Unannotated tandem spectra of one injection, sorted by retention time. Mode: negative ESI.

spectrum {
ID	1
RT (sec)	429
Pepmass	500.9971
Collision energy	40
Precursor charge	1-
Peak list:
76.9199 <14%>
78.9573 <14%>
104.8999 <12%>
218.2077 <17%>
218.2331 <100%>
284.9760 <14%>
290.9866 <16%>
296.9952 <12%>
355.9744 <12%>
356.9747 <13%>
376.9890 <14%>
400.9827 <25%>
420.9892 <27%>
440.9892 <37%>
454.9931 <21%>
460.9892 <32%>
480.9968 <39%>
500.9987 <39%>
}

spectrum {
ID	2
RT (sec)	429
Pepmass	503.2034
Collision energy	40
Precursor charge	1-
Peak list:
78.9576 <9%>
110.9837 <10%>
167.0096 <9%>
185.0197 <4%>
218.2025 <12%>
218.2436 <5%>
267.1966 <37%>
267.2326 <100%>
267.2656 <6%>
326.9842 <4%>
374.9863 <4%>
376.9874 <4%>
378.9815 <4%>
383.0045 <4%>
435.2018 <7%>
435.2506 <40%>
442.9845 <4%>
462.9916 <6%>
}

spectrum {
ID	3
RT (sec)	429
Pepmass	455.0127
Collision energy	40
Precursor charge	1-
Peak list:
78.9578 <30%>
88.9673 <18%>
110.9839 <17%>
112.9848 <45%>
178.9930 <22%>
220.0992 <100%>
227.1997 <28%>
267.1976 <23%>
268.2001 <32%>
290.9857 <50%>
310.9912 <30%>
326.9846 <41%>
354.9832 <24%>
374.9945 <48%>
394.9915 <32%>
414.9891 <75%>
434.9917 <65%>
}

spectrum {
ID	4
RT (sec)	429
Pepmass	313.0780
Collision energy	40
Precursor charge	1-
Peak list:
74.9895 <30%>
91.0208 <100%>
93.0003 <10%>
115.9191 <5%>
116.9277 <3%>
164.9961 <3%>
174.9551 <3%>
176.9592 <4%>
216.9896 <4%>
228.9904 <4%>
233.0038 <3%>
244.9830 <4%>
252.9870 <14%>
264.9893 <5%>
272.9990 <13%>
281.1751 <3%>
292.9868 <11%>
297.0457 <3%>
}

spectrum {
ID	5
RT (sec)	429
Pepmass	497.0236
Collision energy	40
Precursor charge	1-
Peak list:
78.9574 <18%>
152.9942 <19%>
158.8086 <12%>
165.1898 <12%>
219.0101 <100%>
264.9882 <14%>
269.2125 <66%>
284.9700 <14%>
302.9883 <14%>
312.9907 <13%>
320.9940 <13%>
338.9851 <15%>
388.9798 <14%>
390.9850 <13%>
396.9929 <22%>
436.9940 <18%>
456.9936 <20%>
476.9948 <19%>
}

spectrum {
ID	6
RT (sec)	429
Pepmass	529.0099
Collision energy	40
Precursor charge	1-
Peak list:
67.0844 <12%>
78.9577 <14%>
152.9958 <13%>
218.1922 <100%>
218.2193 <39%>
290.9840 <15%>
364.9839 <17%>
400.9848 <21%>
408.9938 <16%>
488.9906 <22%>
508.9986 <16%>
529.0081 <47%>
}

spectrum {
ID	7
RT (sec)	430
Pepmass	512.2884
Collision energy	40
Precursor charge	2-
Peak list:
78.9576 <20%>
111.0800 <20%>
152.9945 <40%>
196.0361 <7%>
222.6204 <16%>
253.2170 <15%>
267.2325 <100%>
268.2350 <11%>
315.2533 <11%>
345.9393 <10%>
452.9889 <9%>
477.9563 <6%>
491.9868 <7%>
492.9865 <11%>
493.9802 <17%>
512.2914 <51%>
757.3481 <11%>
988.1411 <6%>
}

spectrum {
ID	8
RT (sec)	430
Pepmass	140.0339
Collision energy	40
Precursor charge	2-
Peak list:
60.2986 <10%>
70.0287 <16%>
80.1380 <11%>
85.0704 <11%>
88.9299 <12%>
128.7498 <11%>
140.0343 <20%>
218.4814 <100%>
261.2581 <12%>
}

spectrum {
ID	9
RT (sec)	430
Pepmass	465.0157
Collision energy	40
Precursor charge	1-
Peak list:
78.9578 <14%>
110.9840 <9%>
167.0104 <10%>
185.0207 <3%>
267.2329 <3%>
295.2638 <25%>
296.2673 <100%>
297.2702 <10%>
}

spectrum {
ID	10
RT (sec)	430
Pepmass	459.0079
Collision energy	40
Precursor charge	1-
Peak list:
78.9577 <29%>
98.9726 <22%>
151.8228 <22%>
302.9861 <45%>
338.9868 <42%>
352.9839 <39%>
378.9873 <43%>
398.9904 <36%>
418.9798 <48%>
438.9927 <100%>
}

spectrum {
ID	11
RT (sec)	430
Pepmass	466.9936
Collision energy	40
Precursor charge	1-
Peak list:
78.9578 <22%>
140.0107 <6%>
196.0378 <9%>
214.0483 <6%>
251.2009 <10%>
269.2119 <100%>
270.2155 <33%>
296.2677 <14%>
297.2729 <9%>
298.2736 <15%>
302.9843 <4%>
338.9862 <4%>
340.9838 <4%>
386.9857 <5%>
406.9821 <4%>
426.9870 <8%>
446.9861 <5%>
466.9930 <12%>
}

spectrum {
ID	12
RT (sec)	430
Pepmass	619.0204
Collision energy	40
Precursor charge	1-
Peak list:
72.0173 <32%>
75.8880 <30%>
78.9579 <76%>
115.9194 <54%>
152.9949 <100%>
180.8493 <37%>
414.9812 <63%>
434.9892 <41%>
474.9955 <45%>
599.0165 <43%>
612.4982 <37%>
}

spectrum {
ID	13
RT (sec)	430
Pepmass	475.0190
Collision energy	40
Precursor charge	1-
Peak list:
224.8359 <34%>
224.8580 <22%>
252.9905 <26%>
326.9870 <25%>
354.9795 <23%>
374.9879 <36%>
394.9965 <33%>
412.8731 <24%>
414.9878 <100%>
434.9957 <47%>
454.9911 <71%>
}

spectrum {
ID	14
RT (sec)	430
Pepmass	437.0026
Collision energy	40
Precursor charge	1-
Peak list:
78.9578 <12%>
110.9840 <9%>
155.1066 <7%>
167.0104 <9%>
171.1018 <3%>
185.0213 <4%>
251.2013 <14%>
267.2327 <4%>
268.2000 <3%>
268.2363 <12%>
269.2121 <100%>
}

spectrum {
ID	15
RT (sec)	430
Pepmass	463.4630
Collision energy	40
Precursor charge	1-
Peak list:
78.9577 <10%>
110.9839 <8%>
167.0104 <10%>
185.0207 <3%>
295.2641 <100%>
296.2670 <6%>
}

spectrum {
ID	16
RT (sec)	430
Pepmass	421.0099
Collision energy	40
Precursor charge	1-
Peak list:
78.9577 <35%>
96.9682 <3%>
110.9842 <4%>
120.9611 <3%>
148.9560 <7%>
152.9946 <46%>
167.0106 <4%>
185.0208 <3%>
218.7930 <9%>
218.8199 <4%>
253.2168 <100%>
284.9319 <3%>
314.9868 <3%>
340.9883 <3%>
352.9823 <3%>
360.9929 <4%>
380.9827 <5%>
400.9925 <5%>
}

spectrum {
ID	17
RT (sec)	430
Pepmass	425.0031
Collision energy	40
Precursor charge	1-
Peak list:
68.9944 <15%>
78.9572 <18%>
112.9839 <14%>
132.1170 <14%>
218.7518 <25%>
218.7777 <100%>
227.2011 <60%>
240.9884 <16%>
276.9871 <23%>
295.1761 <17%>
301.0835 <18%>
314.9866 <40%>
318.9828 <20%>
344.9953 <28%>
364.9788 <79%>
384.9882 <82%>
404.9767 <86%>
}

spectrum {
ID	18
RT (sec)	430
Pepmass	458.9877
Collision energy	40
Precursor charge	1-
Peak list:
71.9734 <12%>
78.9578 <15%>
79.9213 <11%>
165.1734 <15%>
221.2079 <59%>
226.9922 <13%>
271.9885 <13%>
302.9848 <18%>
338.9866 <20%>
352.9855 <14%>
378.9884 <24%>
398.9958 <21%>
418.9882 <23%>
438.9891 <50%>
458.9889 <100%>
}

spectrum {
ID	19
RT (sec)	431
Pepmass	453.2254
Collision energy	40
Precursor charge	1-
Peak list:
78.9577 <8%>
110.9837 <6%>
112.9843 <100%>
167.0104 <5%>
180.9724 <16%>
183.1017 <7%>
185.0211 <4%>
248.9598 <32%>
267.1962 <24%>
316.9477 <3%>
351.1211 <2%>
364.9833 <3%>
392.9843 <3%>
412.9819 <3%>
432.9983 <3%>
453.2257 <4%>
}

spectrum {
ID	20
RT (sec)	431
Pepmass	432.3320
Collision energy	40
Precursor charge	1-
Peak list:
58.0146 <10%>
71.0126 <11%>
137.8329 <11%>
203.0111 <11%>
240.9899 <16%>
268.9435 <30%>
276.9874 <19%>
284.9738 <100%>
364.9847 <14%>
372.9835 <18%>
392.9814 <17%>
412.9932 <24%>
}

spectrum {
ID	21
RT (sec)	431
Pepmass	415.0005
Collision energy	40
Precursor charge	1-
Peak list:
62.0795 <22%>
78.9580 <47%>
83.0581 <22%>
107.8567 <21%>
115.9193 <36%>
116.9263 <26%>
161.9933 <21%>
218.9189 <100%>
218.9453 <81%>
240.9900 <38%>
278.9873 <46%>
314.9869 <47%>
326.9865 <70%>
328.9837 <68%>
334.9929 <29%>
354.9949 <30%>
374.9870 <64%>
394.9853 <98%>
}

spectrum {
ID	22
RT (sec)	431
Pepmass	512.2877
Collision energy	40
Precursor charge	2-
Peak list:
78.9576 <26%>
82.1269 <6%>
90.6576 <6%>
111.0793 <7%>
152.9946 <50%>
218.1335 <13%>
218.1712 <18%>
224.8245 <8%>
224.8461 <8%>
226.4808 <6%>
253.2173 <16%>
267.2325 <100%>
452.9811 <12%>
493.0007 <11%>
493.9796 <15%>
512.2888 <53%>
560.3049 <7%>
757.3506 <10%>
}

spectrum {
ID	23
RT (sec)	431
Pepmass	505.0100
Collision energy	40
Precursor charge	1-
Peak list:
78.9578 <23%>
152.9948 <18%>
164.9263 <8%>
167.0111 <14%>
174.9549 <11%>
185.0219 <8%>
220.9846 <25%>
251.2021 <9%>
253.2168 <20%>
267.2325 <33%>
268.2361 <9%>
269.2119 <100%>
269.2419 <8%>
340.9795 <7%>
376.9869 <9%>
437.2296 <85%>
464.9889 <8%>
484.9900 <11%>
}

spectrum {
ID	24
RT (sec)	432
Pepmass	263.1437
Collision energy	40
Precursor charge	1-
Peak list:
78.9577 <18%>
92.9276 <15%>
96.9587 <7%>
99.9247 <7%>
148.9176 <8%>
157.0643 <24%>
159.0803 <8%>
166.9920 <6%>
194.9864 <11%>
200.8799 <7%>
202.9916 <13%>
218.0352 <8%>
218.0610 <44%>
219.1758 <6%>
222.9774 <6%>
222.9985 <17%>
242.9835 <41%>
263.1411 <100%>
}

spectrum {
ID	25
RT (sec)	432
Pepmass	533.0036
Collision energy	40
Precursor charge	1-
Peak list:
78.9578 <19%>
110.9840 <11%>
167.0103 <15%>
267.2307 <3%>
295.2636 <36%>
296.2672 <100%>
297.2702 <23%>
308.9963 <2%>
452.9869 <3%>
463.2829 <5%>
464.2856 <73%>
465.2883 <27%>
532.9960 <5%>
}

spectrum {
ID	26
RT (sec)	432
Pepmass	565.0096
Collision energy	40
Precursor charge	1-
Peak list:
78.9578 <70%>
80.0152 <16%>
83.1171 <16%>
112.9851 <16%>
218.1193 <92%>
218.1460 <100%>
302.9861 <27%>
352.9828 <20%>
375.6891 <17%>
400.9890 <19%>
404.9907 <19%>
443.5168 <19%>
463.1770 <27%>
464.9771 <19%>
514.7688 <19%>
565.0090 <66%>
}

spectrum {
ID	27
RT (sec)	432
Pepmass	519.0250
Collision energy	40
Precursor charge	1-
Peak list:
78.9576 <58%>
134.0461 <99%>
218.0804 <28%>
218.1261 <65%>
218.1570 <19%>
220.9855 <17%>
224.8238 <20%>
224.8460 <24%>
267.2326 <23%>
283.2314 <21%>
283.2640 <100%>
314.9873 <32%>
375.0027 <22%>
438.9842 <30%>
451.2896 <23%>
478.9876 <21%>
498.9959 <21%>
}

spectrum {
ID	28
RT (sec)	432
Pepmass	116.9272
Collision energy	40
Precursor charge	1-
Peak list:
99.9246 <18%>
100.9246 <3%>
116.9277 <100%>
}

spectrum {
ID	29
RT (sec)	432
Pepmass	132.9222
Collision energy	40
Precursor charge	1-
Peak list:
100.9321 <4%>
115.9195 <100%>
116.9195 <9%>
117.9172 <6%>
132.9222 <12%>
}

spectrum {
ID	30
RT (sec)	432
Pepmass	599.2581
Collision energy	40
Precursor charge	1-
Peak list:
78.9577 <12%>
110.9837 <7%>
112.9845 <6%>
167.0105 <13%>
185.0213 <3%>
220.2058 <4%>
295.2639 <100%>
296.2671 <5%>
463.2825 <57%>
464.2872 <2%>
531.2690 <23%>
}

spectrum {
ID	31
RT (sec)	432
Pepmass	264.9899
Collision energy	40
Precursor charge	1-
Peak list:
79.9558 <7%>
95.9336 <2%>
96.9582 <7%>
108.0832 <2%>
112.9839 <9%>
113.9249 <3%>
115.9191 <5%>
127.0842 <2%>
178.9913 <11%>
194.9855 <4%>
197.0003 <3%>
204.9892 <3%>
216.9886 <27%>
218.7432 <18%>
218.7687 <5%>
224.9963 <5%>
244.9820 <32%>
264.9890 <100%>
}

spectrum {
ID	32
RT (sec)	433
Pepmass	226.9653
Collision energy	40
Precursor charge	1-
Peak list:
70.9976 <4%>
86.9928 <9%>
92.9947 <5%>
102.9874 <18%>
114.9875 <19%>
130.9823 <95%>
131.9833 <7%>
135.0778 <4%>
140.9949 <6%>
142.9917 <18%>
158.9774 <100%>
162.9984 <15%>
178.9917 <15%>
198.9972 <5%>
206.9865 <12%>
207.0060 <5%>
220.8438 <8%>
220.8704 <19%>
}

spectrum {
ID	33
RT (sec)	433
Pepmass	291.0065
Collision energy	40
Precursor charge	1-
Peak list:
78.9578 <14%>
86.9855 <11%>
112.9848 <21%>
116.9948 <15%>
152.9945 <16%>
154.9921 <11%>
166.9914 <26%>
186.9984 <50%>
199.8626 <10%>
202.9921 <22%>
204.9894 <27%>
207.0048 <14%>
217.7737 <100%>
217.7992 <16%>
240.9900 <19%>
250.9926 <37%>
270.9781 <18%>
271.0019 <18%>
}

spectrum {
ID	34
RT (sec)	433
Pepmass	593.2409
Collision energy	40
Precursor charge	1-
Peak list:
75.8946 <9%>
78.9578 <100%>
110.9839 <28%>
136.9313 <17%>
164.9257 <36%>
167.0104 <45%>
194.9366 <15%>
250.9633 <11%>
268.9731 <56%>
358.9963 <12%>
415.1927 <40%>
547.2349 <87%>
}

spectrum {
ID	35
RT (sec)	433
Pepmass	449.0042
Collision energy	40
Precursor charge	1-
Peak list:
78.9577 <27%>
108.9883 <10%>
110.9841 <16%>
152.9940 <13%>
167.0108 <23%>
237.2743 <10%>
240.9888 <11%>
252.9852 <10%>
281.0023 <11%>
281.2121 <100%>
281.2487 <97%>
302.9863 <12%>
318.9773 <10%>
340.9862 <16%>
368.9863 <16%>
388.9886 <30%>
408.9899 <21%>
428.9868 <32%>
}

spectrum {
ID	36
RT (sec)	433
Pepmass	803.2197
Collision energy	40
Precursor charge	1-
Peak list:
73.8847 <6%>
78.9578 <11%>
110.9838 <8%>
112.9844 <54%>
115.9196 <7%>
167.0099 <18%>
205.2370 <7%>
220.1211 <24%>
220.1469 <14%>
295.2641 <100%>
350.4206 <7%>
463.2874 <26%>
531.2722 <39%>
621.2455 <8%>
}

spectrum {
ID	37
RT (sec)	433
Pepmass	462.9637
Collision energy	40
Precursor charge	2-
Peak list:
78.9577 <7%>
110.9839 <7%>
167.0104 <10%>
185.0206 <3%>
295.2639 <100%>
}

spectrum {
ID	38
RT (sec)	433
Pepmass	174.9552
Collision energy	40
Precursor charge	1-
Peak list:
118.9650 <34%>
146.9602 <100%>
160.9757 <5%>
174.9550 <15%>
}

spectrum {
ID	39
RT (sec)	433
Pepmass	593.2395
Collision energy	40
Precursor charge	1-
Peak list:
68.9945 <13%>
78.9577 <100%>
110.9841 <20%>
152.9945 <13%>
164.9256 <42%>
167.0101 <64%>
178.9928 <14%>
194.9373 <20%>
220.8671 <62%>
250.9643 <15%>
268.9738 <81%>
320.1180 <12%>
364.9846 <18%>
398.8154 <13%>
408.1938 <12%>
415.1933 <57%>
461.4229 <16%>
547.2357 <100%>
}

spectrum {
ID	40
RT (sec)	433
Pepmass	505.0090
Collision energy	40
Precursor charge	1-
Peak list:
78.9577 <19%>
152.9947 <20%>
164.9262 <19%>
167.0082 <12%>
174.9552 <12%>
253.2161 <33%>
267.2340 <43%>
268.2356 <20%>
269.2117 <100%>
291.2362 <10%>
326.9848 <10%>
340.9811 <13%>
354.9074 <10%>
360.9925 <13%>
424.9872 <12%>
437.2295 <78%>
464.9908 <25%>
487.0246 <20%>
}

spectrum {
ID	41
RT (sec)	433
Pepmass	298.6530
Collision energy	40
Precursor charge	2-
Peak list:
78.9577 <42%>
79.9560 <42%>
94.9237 <11%>
98.9544 <24%>
103.9188 <9%>
152.9946 <100%>
176.0710 <9%>
205.1584 <17%>
218.9860 <11%>
219.3263 <38%>
232.9840 <9%>
238.9926 <15%>
258.9989 <14%>
267.2325 <75%>
268.2341 <10%>
278.9821 <50%>
286.0847 <11%>
421.2361 <8%>
}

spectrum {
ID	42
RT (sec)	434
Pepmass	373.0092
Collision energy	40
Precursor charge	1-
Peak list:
146.9601 <33%>
174.9550 <63%>
216.9891 <20%>
224.8334 <20%>
228.9896 <58%>
242.9863 <19%>
248.9962 <41%>
254.0934 <24%>
261.1280 <30%>
264.9894 <23%>
266.9851 <41%>
269.0031 <28%>
292.9850 <31%>
304.9129 <59%>
312.9898 <40%>
332.9934 <61%>
352.9789 <100%>
357.0145 <19%>
}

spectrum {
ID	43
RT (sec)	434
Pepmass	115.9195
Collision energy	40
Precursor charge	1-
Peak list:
99.9246 <34%>
100.9245 <1%>
115.9196 <100%>
}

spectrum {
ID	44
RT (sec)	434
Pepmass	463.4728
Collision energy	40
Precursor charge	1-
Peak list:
78.9578 <11%>
110.9839 <8%>
167.0104 <11%>
185.0215 <3%>
217.7621 <2%>
295.2641 <100%>
296.2669 <7%>
}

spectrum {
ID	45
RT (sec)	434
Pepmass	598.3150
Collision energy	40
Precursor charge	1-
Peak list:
78.9577 <17%>
83.9464 <2%>
110.9750 <3%>
110.9839 <9%>
112.9842 <6%>
115.0379 <2%>
152.9946 <11%>
167.0112 <13%>
217.9738 <16%>
217.9993 <7%>
267.2335 <18%>
274.9166 <3%>
295.2638 <100%>
348.0592 <2%>
421.2360 <4%>
463.2828 <48%>
531.2684 <25%>
554.3257 <4%>
}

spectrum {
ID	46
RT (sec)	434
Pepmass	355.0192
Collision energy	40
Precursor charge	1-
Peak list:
92.9948 <10%>
99.0808 <8%>
103.9184 <10%>
183.0114 <32%>
210.9989 <12%>
228.9885 <11%>
231.0043 <20%>
246.9965 <11%>
251.0123 <13%>
264.9900 <11%>
266.9861 <14%>
274.9941 <14%>
288.0839 <100%>
314.9842 <57%>
334.9907 <44%>
}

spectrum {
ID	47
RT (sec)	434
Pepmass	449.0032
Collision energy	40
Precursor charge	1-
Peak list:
78.9576 <39%>
152.9949 <28%>
217.9357 <78%>
217.9613 <32%>
228.9902 <11%>
244.9488 <10%>
252.7400 <10%>
260.9956 <11%>
264.9905 <11%>
281.2114 <100%>
281.2484 <78%>
283.0518 <10%>
300.9901 <12%>
302.9877 <11%>
368.9782 <14%>
388.9854 <13%>
408.9929 <21%>
428.9884 <29%>
}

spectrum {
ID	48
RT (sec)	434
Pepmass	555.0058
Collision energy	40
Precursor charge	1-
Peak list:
56.0593 <6%>
59.9986 <5%>
78.9578 <43%>
152.9949 <34%>
217.8901 <8%>
217.9296 <26%>
217.9663 <10%>
224.8423 <9%>
266.9858 <6%>
267.2329 <100%>
268.2360 <26%>
390.9824 <13%>
421.2381 <14%>
}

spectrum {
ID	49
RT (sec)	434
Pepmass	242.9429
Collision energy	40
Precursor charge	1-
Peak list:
118.9649 <21%>
146.9600 <73%>
160.9757 <2%>
174.9551 <100%>
202.9921 <2%>
}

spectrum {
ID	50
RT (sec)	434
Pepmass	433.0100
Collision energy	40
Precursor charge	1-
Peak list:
56.9377 <6%>
84.9596 <6%>
154.8040 <6%>
268.9429 <26%>
276.9913 <7%>
278.2277 <6%>
284.9734 <100%>
302.9840 <7%>
352.9848 <15%>
364.9855 <7%>
372.9930 <19%>
392.9885 <23%>
412.9962 <14%>
}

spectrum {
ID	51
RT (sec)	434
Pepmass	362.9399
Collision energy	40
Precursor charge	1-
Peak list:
65.9709 <8%>
66.0789 <9%>
92.9943 <10%>
99.9247 <8%>
114.9873 <15%>
115.9201 <9%>
130.9824 <45%>
144.9220 <9%>
158.9774 <100%>
226.9653 <34%>
227.2012 <15%>
246.9979 <9%>
302.9813 <39%>
314.9884 <10%>
322.9913 <40%>
342.9950 <24%>
}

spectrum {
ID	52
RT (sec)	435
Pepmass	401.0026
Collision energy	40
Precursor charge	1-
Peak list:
77.9450 <24%>
78.9578 <32%>
112.9843 <72%>
140.9951 <32%>
175.9267 <24%>
178.9918 <34%>
228.9883 <39%>
264.9888 <30%>
276.9897 <30%>
285.7039 <24%>
290.9865 <41%>
292.9847 <33%>
300.9915 <41%>
340.9880 <100%>
352.0581 <26%>
352.9871 <28%>
360.9910 <71%>
380.9939 <94%>
}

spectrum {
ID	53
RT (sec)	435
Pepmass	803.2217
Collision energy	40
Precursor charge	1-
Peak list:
78.9579 <15%>
110.9842 <9%>
112.9841 <60%>
167.0109 <21%>
180.9721 <8%>
218.2025 <63%>
218.2280 <21%>
248.9595 <12%>
295.2636 <100%>
463.2845 <24%>
531.2724 <53%>
550.8695 <9%>
}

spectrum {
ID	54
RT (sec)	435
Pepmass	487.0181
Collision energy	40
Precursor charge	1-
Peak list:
51.9867 <52%>
152.9944 <58%>
165.1724 <57%>
218.2642 <58%>
224.8450 <71%>
224.8769 <48%>
302.9853 <76%>
322.9928 <69%>
363.0066 <66%>
394.8318 <50%>
406.9884 <60%>
426.9839 <80%>
446.9977 <69%>
461.4400 <54%>
466.9842 <100%>
470.9835 <55%>
}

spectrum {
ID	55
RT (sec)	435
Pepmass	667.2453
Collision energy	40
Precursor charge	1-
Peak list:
78.9578 <11%>
110.9839 <8%>
112.9843 <20%>
167.0104 <17%>
185.0206 <2%>
234.9991 <3%>
295.2637 <100%>
296.2663 <5%>
363.2507 <4%>
463.2829 <50%>
464.2862 <3%>
531.2691 <29%>
}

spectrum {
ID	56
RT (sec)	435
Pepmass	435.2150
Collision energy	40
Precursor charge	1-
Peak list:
78.9578 <8%>
110.9840 <6%>
167.0104 <6%>
185.0214 <3%>
267.1971 <22%>
267.2332 <100%>
268.2365 <4%>
311.9735 <2%>
}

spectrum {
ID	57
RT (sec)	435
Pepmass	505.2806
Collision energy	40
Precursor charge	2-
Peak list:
78.9578 <32%>
152.9946 <29%>
164.9261 <23%>
218.6576 <49%>
218.6835 <13%>
253.2167 <66%>
267.2323 <95%>
269.2115 <100%>
340.9845 <22%>
376.9819 <15%>
404.9844 <16%>
424.9891 <22%>
437.2295 <78%>
444.9901 <24%>
464.9831 <31%>
484.9831 <35%>
487.0228 <22%>
505.2822 <21%>
}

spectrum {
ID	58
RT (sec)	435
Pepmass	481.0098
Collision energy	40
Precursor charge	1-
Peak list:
51.9628 <23%>
78.9577 <52%>
152.9947 <30%>
224.8226 <24%>
224.8452 <38%>
253.2170 <86%>
272.9954 <23%>
283.2281 <100%>
284.2322 <30%>
285.2411 <40%>
299.1625 <54%>
330.3722 <24%>
352.9838 <24%>
380.9962 <39%>
400.9818 <34%>
420.9851 <35%>
440.9803 <44%>
460.9935 <43%>
}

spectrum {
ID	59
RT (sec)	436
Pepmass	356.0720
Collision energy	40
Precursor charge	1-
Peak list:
175.1115 <8%>
220.0977 <4%>
288.0850 <100%>
289.0876 <4%>
316.9858 <3%>
356.0733 <12%>
}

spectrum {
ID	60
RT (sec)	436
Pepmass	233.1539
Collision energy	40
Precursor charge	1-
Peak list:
60.0625 <2%>
116.9942 <6%>
130.8465 <2%>
136.9310 <10%>
164.9263 <11%>
164.9958 <3%>
166.9908 <4%>
188.8763 <2%>
192.9902 <2%>
193.0085 <2%>
204.9887 <5%>
210.0643 <2%>
212.9953 <3%>
233.1541 <100%>
}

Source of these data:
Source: Edwardsiella tarda
Mass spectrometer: Agilent 6470A
Strain: ATCC 15947
Medium: M9 minimal medium
Material: Bacterial cells
Time: 5 h
Treatment: control (no arginine)
Run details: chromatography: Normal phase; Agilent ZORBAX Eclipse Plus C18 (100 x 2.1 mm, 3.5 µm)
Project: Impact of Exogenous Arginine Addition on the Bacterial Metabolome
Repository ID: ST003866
